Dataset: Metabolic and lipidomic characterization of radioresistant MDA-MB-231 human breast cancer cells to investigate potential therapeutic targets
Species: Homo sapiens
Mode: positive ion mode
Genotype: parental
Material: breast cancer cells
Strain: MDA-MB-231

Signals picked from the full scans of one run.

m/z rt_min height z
1168.3 0.14 2.2e4 -
612.4 0.14 1.7e4 -
1009.3 0.15 3.5e4 -
746.5 0.15 3.3e4 -
610.3 0.15 2.9e4 -
796.7 0.15 2.7e4 -
762.7 0.15 2.5e4 -
812.2 0.15 1.9e4 -
684.2 0.15 2.0e4 1
806.6 0.15 1.6e4 -
720.0 0.15 3.2e4 -
1014.0 0.15 2.7e4 -
825.1 0.15 2.3e4 1
537.2 0.15 1.9e4 1
768.5 0.15 2.3e4 -
1169.3 0.15 2.1e4 -
598.3 0.15 1.7e4 -
833.7 0.15 1.7e4 -
1014.4 0.15 3.3e4 -
816.5 0.15 2.6e4 -
1016.7 0.15 2.2e4 -
1069.1 0.15 1.8e4 -
614.7 0.16 1.7e4 -
804.8 0.16 3.4e4 -
586.1 0.16 1.8e4 -
831.7 0.16 1.8e4 -
639.4 0.16 1.7e4 -
806.5 0.16 2.1e4 -
894.8 0.16 2.0e4 -
718.6 0.16 2.3e4 -
1008.6 0.16 2.0e4 -
625.4 0.16 1.8e4 -
613.3 0.16 1.8e4 -
812.9 0.16 1.8e4 -
808.5 0.16 2.7e4 -
895.3 0.16 2.0e4 -
790.5 0.17 2.3e4 -
747.5 0.17 2.0e4 -
775.1 0.17 2.3e4 -
834.1 0.17 1.9e4 -
772.6 0.17 1.8e4 1
944.2 0.17 1.7e4 -
578.3 0.17 3.1e4 -
790.1 0.17 3.0e4 -
508.7 0.17 2.7e4 -
815.5 0.17 2.2e4 -
759.5 0.17 3.3e4 -
782.6 0.18 3.3e4 1
1071.2 0.18 1.9e4 -
812.8 0.18 1.6e4 -
532.2 0.18 3.4e4 1
704.4 0.18 2.8e4 1
985.4 0.18 2.8e4 -
1129.6 0.18 1.7e4 -
707.4 0.18 1.6e4 1
780.5 0.18 1.9e4 -
798.1 0.18 1.7e4 -
798.9 0.18 1.7e4 -
1010.2 0.18 3.4e4 -
1009.3 0.18 3.3e4 -
795.6 0.18 2.7e4 -
748.5 0.18 2.2e4 1
687.2 0.18 1.8e4 -
1044.5 0.18 1.7e4 -
591.9 0.18 1.7e4 -
610.9 0.18 3.0e4 -
821.2 0.19 2.0e4 -
596.1 0.19 1.9e4 -
768.5 0.19 2.4e4 -
832.2 0.19 1.9e4 -
1039.4 0.19 1.8e4 -
626.8 0.19 1.8e4 -
594.7 0.19 3.1e4 -
895.7 0.19 3.1e4 -
563.9 0.19 2.2e4 -
772.6 0.19 2.1e4 -
522.5 0.19 2.0e4 1
680.0 0.19 2.0e4 -
985.8 0.19 1.8e4 -
685.0 0.19 1.8e4 -
775.1 0.19 1.7e4 -
796.3 0.19 1.7e4 -
1015.5 0.19 2.3e4 -
594.3 0.19 2.2e4 -
615.1 0.19 1.9e4 -
719.7 0.19 1.8e4 -
596.6 0.19 1.7e4 -
720.0 0.19 2.4e4 -
815.2 0.19 2.2e4 -
734.5 0.20 3.6e4 1
732.2 0.20 3.3e4 -
593.0 0.20 2.2e4 -
791.2 0.20 2.1e4 -
684.1 0.20 1.8e4 -
817.5 0.20 2.5e4 -
1040.4 0.20 2.2e4 -
1034.5 0.20 1.9e4 -
774.8 0.20 1.8e4 -
610.9 0.20 2.9e4 -
703.5 0.20 2.5e4 -
1040.6 0.20 2.0e4 -
565.1 0.20 1.9e4 -
617.0 0.20 1.7e4 -
799.4 0.21 1.9e4 -
608.3 0.21 1.8e4 -
834.1 0.21 1.8e4 -
782.9 0.21 3.2e4 -
721.2 0.21 2.6e4 -
810.6 0.21 2.3e4 -
734.8 0.21 2.1e4 1
747.3 0.21 2.0e4 -
1008.4 0.21 1.8e4 -
1041.1 0.21 1.8e4 -
1089.0 0.21 1.7e4 -
763.0 0.21 1.7e4 -
759.2 0.21 3.3e4 -
578.8 0.21 3.1e4 -
576.3 0.21 2.7e4 -
562.7 0.21 2.1e4 -
823.3 0.21 2.0e4 -
584.7 0.21 1.7e4 -
577.5 0.21 2.2e4 -
808.7 0.21 2.0e4 -
833.1 0.22 2.1e4 -
792.5 0.22 1.7e4 -
1085.4 0.22 1.7e4 -
733.2 0.22 2.5e4 -
780.6 0.22 2.0e4 -
592.9 0.22 2.0e4 -
732.1 0.22 2.0e4 -
818.3 0.22 3.4e4 -
564.2 0.22 3.0e4 1
721.4 0.22 2.5e4 -
834.8 0.22 2.2e4 -
1168.6 0.22 2.2e4 -
576.1 0.22 2.2e4 -
628.9 0.22 2.0e4 1
641.3 0.22 1.9e4 -
985.6 0.22 2.5e4 -
684.1 0.22 2.3e4 -
825.4 0.22 2.2e4 -
757.8 0.22 1.7e4 -
680.1 0.22 1.7e4 -
782.6 0.23 3.3e4 -
595.3 0.23 2.9e4 -
734.3 0.23 2.4e4 -
748.6 0.23 2.1e4 -
1038.3 0.23 1.8e4 -
791.2 0.23 1.7e4 -
1129.8 0.23 1.6e4 -
808.5 0.23 2.6e4 -
706.6 0.23 2.6e4 1
814.5 0.23 2.3e4 -
796.4 0.23 2.0e4 -
706.8 0.23 1.9e4 -
1169.7 0.23 2.8e4 -
508.6 0.23 2.3e4 -
763.0 0.23 1.7e4 -
730.4 0.23 1.7e4 -
794.4 0.23 1.9e4 -
1038.4 0.23 1.9e4 -
1041.6 0.23 1.8e4 -
735.5 0.23 1.7e4 -
720.6 0.23 3.3e4 -
585.2 0.23 3.1e4 -
805.3 0.23 2.6e4 1
896.5 0.23 2.5e4 -
1059.7 0.23 1.9e4 -
813.6 0.23 1.8e4 -
775.5 0.23 1.8e4 -
1014.3 0.24 3.6e4 -
1008.8 0.24 2.9e4 -
687.5 0.24 1.7e4 -
617.0 0.24 1.7e4 1
825.6 0.24 1.7e4 -
768.6 0.24 3.1e4 1
608.8 0.24 2.6e4 -
832.6 0.24 2.4e4 -
944.0 0.24 2.0e4 -
1062.4 0.24 1.8e4 -
810.4 0.24 2.3e4 -
537.2 0.24 2.1e4 -
831.8 0.24 2.1e4 -
565.1 0.24 1.7e4 1
895.7 0.24 3.2e4 -
594.0 0.24 2.1e4 -
671.3 0.24 1.9e4 -
791.4 0.24 1.7e4 -
1038.9 0.24 1.6e4 -
733.6 0.25 3.4e4 -
758.3 0.25 2.8e4 -
823.6 0.25 2.1e4 -
834.2 0.25 2.3e4 1
1040.3 0.25 2.3e4 -
676.4 0.25 1.9e4 -
943.8 0.25 1.7e4 1
1032.2 0.25 1.6e4 -
774.5 0.25 2.4e4 -
809.7 0.25 2.2e4 -
783.5 0.25 2.1e4 -
1058.3 0.25 2.0e4 -
1088.5 0.25 2.0e4 -
613.0 0.25 2.0e4 -
796.8 0.25 1.9e4 -
812.3 0.25 1.9e4 -
944.5 0.25 1.8e4 1
688.0 0.25 1.7e4 -
734.7 0.25 3.3e4 -
774.7 0.25 2.8e4 -
798.2 0.25 2.2e4 -
1037.6 0.25 1.9e4 -
835.0 0.25 1.9e4 -
640.9 0.25 1.7e4 -
776.3 0.25 1.7e4 -
1069.2 0.25 1.6e4 -
564.2 0.25 3.0e4 -
579.1 0.25 2.6e4 -
718.7 0.25 2.2e4 -
744.5 0.25 1.8e4 -
721.4 0.26 2.2e4 -
826.0 0.26 1.9e4 -
600.7 0.26 1.8e4 -
584.7 0.26 1.7e4 -
816.7 0.26 3.0e4 -
810.4 0.26 2.2e4 1
805.6 0.26 1.9e4 -
1036.8 0.26 2.2e4 -
795.8 0.26 2.0e4 -
750.1 0.26 1.7e4 -
720.2 0.26 3.3e4 -
817.0 0.26 2.9e4 -
808.6 0.26 2.8e4 1
704.5 0.26 2.3e4 -
747.6 0.26 2.3e4 -
775.2 0.26 2.2e4 1
783.4 0.26 2.0e4 -
832.5 0.26 1.9e4 -
797.2 0.26 1.8e4 -
1043.4 0.26 1.6e4 -
895.8 0.26 3.0e4 -
784.3 0.26 2.8e4 -
768.3 0.26 2.1e4 -
824.4 0.27 2.3e4 -
790.8 0.27 1.7e4 -
523.3 0.27 1.7e4 -
746.5 0.27 3.1e4 1
578.2 0.27 3.1e4 -
795.5 0.27 2.1e4 -
615.1 0.27 1.7e4 -
1019.3 0.27 1.7e4 -
610.7 0.27 3.1e4 -
706.5 0.27 2.6e4 -
537.2 0.27 2.1e4 -
798.7 0.27 2.6e4 -
776.6 0.27 2.1e4 -
824.9 0.27 1.8e4 -
641.2 0.27 1.7e4 -
806.3 0.27 1.7e4 1
504.6 0.27 2.2e4 -
626.4 0.27 2.1e4 -
757.8 0.27 2.0e4 -
744.4 0.27 2.0e4 -
719.6 0.27 1.9e4 -
586.1 0.27 1.7e4 -
680.0 0.27 1.7e4 -
985.4 0.28 3.0e4 1
1034.2 0.28 2.2e4 -
823.7 0.28 1.9e4 -
769.5 0.28 1.9e4 -
562.5 0.28 1.8e4 -
586.1 0.28 1.8e4 -
720.0 0.28 1.7e4 -
789.7 0.28 3.1e4 -
824.8 0.28 2.9e4 -
1036.4 0.28 2.7e4 -
593.0 0.28 2.6e4 -
987.2 0.28 2.4e4 -
762.8 0.28 2.1e4 -
822.0 0.28 1.9e4 -
533.1 0.28 1.7e4 -
608.3 0.28 1.9e4 -
686.2 0.28 1.7e4 -
1027.1 0.28 1.9e4 -
612.3 0.28 1.9e4 -
750.4 0.28 1.7e4 -
811.9 0.28 1.7e4 -
576.7 0.28 2.6e4 -
532.5 0.28 2.1e4 -
784.0 0.28 2.1e4 -
641.4 0.28 1.7e4 1
762.6 0.29 3.2e4 -
825.4 0.29 2.2e4 -
832.2 0.29 2.1e4 -
840.7 0.29 1.9e4 -
811.5 0.29 1.8e4 -
1072.2 0.29 1.8e4 -
734.2 0.29 1.7e4 -
508.7 0.29 2.8e4 -
1035.5 0.29 2.3e4 -
1168.2 0.29 1.8e4 -
782.2 0.29 1.7e4 -
594.5 0.29 3.3e4 -
821.1 0.29 2.7e4 -
564.4 0.29 2.3e4 -
832.8 0.29 2.1e4 -
1037.9 0.29 1.8e4 -
778.6 0.29 1.7e4 -
595.0 0.29 3.5e4 -
718.5 0.29 2.8e4 -
834.1 0.29 2.5e4 -
704.7 0.29 1.8e4 1
685.0 0.29 1.7e4 -
532.2 0.29 3.3e4 -
733.7 0.29 3.0e4 -
703.5 0.29 2.1e4 -
783.5 0.29 2.1e4 -
1014.7 0.29 2.0e4 -
825.1 0.29 1.9e4 -
585.1 0.30 2.8e4 1
1035.5 0.30 2.5e4 -
706.6 0.30 2.3e4 -
684.1 0.30 2.2e4 -
562.6 0.30 2.2e4 -
797.3 0.30 1.9e4 -
793.4 0.30 1.8e4 -
746.6 0.30 3.4e4 -
609.3 0.30 2.5e4 -
522.8 0.30 2.3e4 -
822.7 0.30 2.3e4 -
1039.1 0.30 2.2e4 -
626.9 0.30 1.8e4 -
782.6 0.30 3.3e4 -
579.1 0.30 3.2e4 1
896.9 0.30 2.3e4 -
735.5 0.30 2.2e4 -
763.6 0.30 2.2e4 -
806.3 0.30 1.9e4 -
592.4 0.30 1.7e4 -
798.8 0.30 2.6e4 -
508.6 0.30 2.5e4 -
790.0 0.30 2.4e4 -
1042.3 0.30 2.1e4 1
833.8 0.30 1.9e4 -
792.5 0.30 2.7e4 -
608.9 0.30 2.3e4 -
677.0 0.30 2.2e4 -
535.1 0.30 2.1e4 -
596.4 0.30 1.8e4 -
812.4 0.30 1.8e4 1
808.2 0.30 1.7e4 -
576.6 0.31 2.4e4 -
831.8 0.31 2.5e4 -
821.3 0.31 2.0e4 -
685.2 0.31 1.9e4 -
522.5 0.31 1.8e4 -
986.2 0.31 2.2e4 -
822.8 0.31 2.2e4 -
1036.4 0.31 2.0e4 -
522.3 0.31 1.9e4 -
522.5 0.31 1.9e4 -
577.0 0.31 2.4e4 -
585.0 0.31 2.3e4 -
772.7 0.31 2.3e4 -
747.5 0.31 2.2e4 -
986.0 0.31 2.2e4 -
794.6 0.31 2.1e4 -
686.1 0.31 1.7e4 -
578.6 0.32 3.3e4 -
782.6 0.32 3.1e4 -
578.1 0.32 2.3e4 -
1168.4 0.32 2.3e4 -
814.8 0.32 2.3e4 -
671.1 0.32 1.7e4 -
1041.9 0.32 1.7e4 -
687.0 0.32 1.7e4 -
832.8 0.32 2.4e4 -
718.9 0.32 1.8e4 -
1072.7 0.32 1.7e4 -
706.5 0.32 2.9e4 -
918.9 0.32 2.4e4 -
824.2 0.32 1.9e4 1
945.0 0.32 1.8e4 -
800.2 0.32 3.4e4 -
532.1 0.32 2.9e4 -
564.2 0.32 2.6e4 -
504.6 0.32 2.2e4 -
719.5 0.32 1.9e4 -
822.5 0.32 1.9e4 -
688.0 0.32 1.8e4 -
721.7 0.32 1.7e4 -
814.4 0.33 2.0e4 -
763.2 0.33 1.9e4 -
598.6 0.33 1.9e4 -
943.9 0.33 1.8e4 -
616.9 0.33 1.7e4 -
734.6 0.33 3.4e4 1
817.1 0.33 3.1e4 -
590.8 0.33 1.7e4 -
707.7 0.33 1.7e4 -
608.1 0.33 2.2e4 -
